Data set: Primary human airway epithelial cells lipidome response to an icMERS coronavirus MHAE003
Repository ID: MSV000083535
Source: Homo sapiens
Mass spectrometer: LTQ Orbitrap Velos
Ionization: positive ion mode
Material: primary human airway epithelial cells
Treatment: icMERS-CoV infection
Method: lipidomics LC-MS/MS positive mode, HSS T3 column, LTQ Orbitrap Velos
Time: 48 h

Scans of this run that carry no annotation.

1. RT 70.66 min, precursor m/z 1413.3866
Mass	Height
564.7109	510
657.9584	344
708.1127	732
804.9919	999
807.1804	779
827.3058	367
923.1364	569
1069.3761	941
1122.1484	458
1351.5981	414

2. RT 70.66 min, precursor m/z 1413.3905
Mass	Height
570.3931	264
577.9250	223
805.2970	999
806.2570	540
825.1327	170
827.2063	170
916.8615	186
1353.7000	183
1368.1758	617
1394.6830	235

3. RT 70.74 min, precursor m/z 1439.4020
Mass	Height
625.8513	122
644.5854	132
683.9277	136
729.9716	133
833.2469	742
834.2368	999
1115.4078	108
1222.7020	103
1310.6567	132
1423.6942	216

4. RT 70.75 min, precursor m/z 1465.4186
Mass	Height
319.2524	651
606.8408	669
852.9261	947
857.5043	951
878.7289	863
889.1476	799
904.3774	918
1374.7400	500
1433.6274	604
1447.5620	999

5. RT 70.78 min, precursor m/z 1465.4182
Mass	Height
631.7845	668
784.0588	753
840.8912	771
865.0526	807
879.9922	586
880.8251	602
889.1375	670
907.0549	721
1399.0048	921
1450.6332	999

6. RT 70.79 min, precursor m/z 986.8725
Mass	Height
702.8644	95
729.8090	96
927.3157	223
928.2223	94
940.2115	112
951.3693	116
952.2664	229
968.2164	516
969.2194	999
970.2310	726

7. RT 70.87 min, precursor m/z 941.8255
Mass	Height
641.7796	77
642.9236	80
830.0521	71
882.1896	67
886.0630	876
896.2671	92
906.1689	102
923.3044	512
924.1713	999
925.1757	366

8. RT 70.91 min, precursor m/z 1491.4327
Mass	Height
582.7616	462
608.8514	495
883.0197	767
884.1125	852
906.7744	623
1239.2045	521
1263.4337	478
1305.3422	999
1431.9713	534
1473.9077	609

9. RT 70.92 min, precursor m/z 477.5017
Mass	Height
139.1803	249
151.1884	999
351.3990	180
375.7242	318
407.8038	217
414.4528	203
421.5126	906
435.5345	294
442.0781	549
462.2929	190

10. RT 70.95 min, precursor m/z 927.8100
Mass	Height
601.7565	167
602.7626	214
603.7606	188
604.7664	222
627.7772	323
628.7681	439
629.7931	185
630.8065	232
910.1283	364
911.0785	999

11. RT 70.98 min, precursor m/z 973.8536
Mass	Height
577.6780	111
603.6959	130
914.1891	114
916.2048	236
918.0625	145
938.1364	144
939.2751	391
955.3820	705
956.2523	999
957.2374	427

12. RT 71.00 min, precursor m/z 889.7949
Mass	Height
564.7092	97
589.6974	524
590.7229	999
591.7017	91
592.6946	193
602.6765	142
603.7272	228
604.7140	484
872.0907	154
873.0000	582
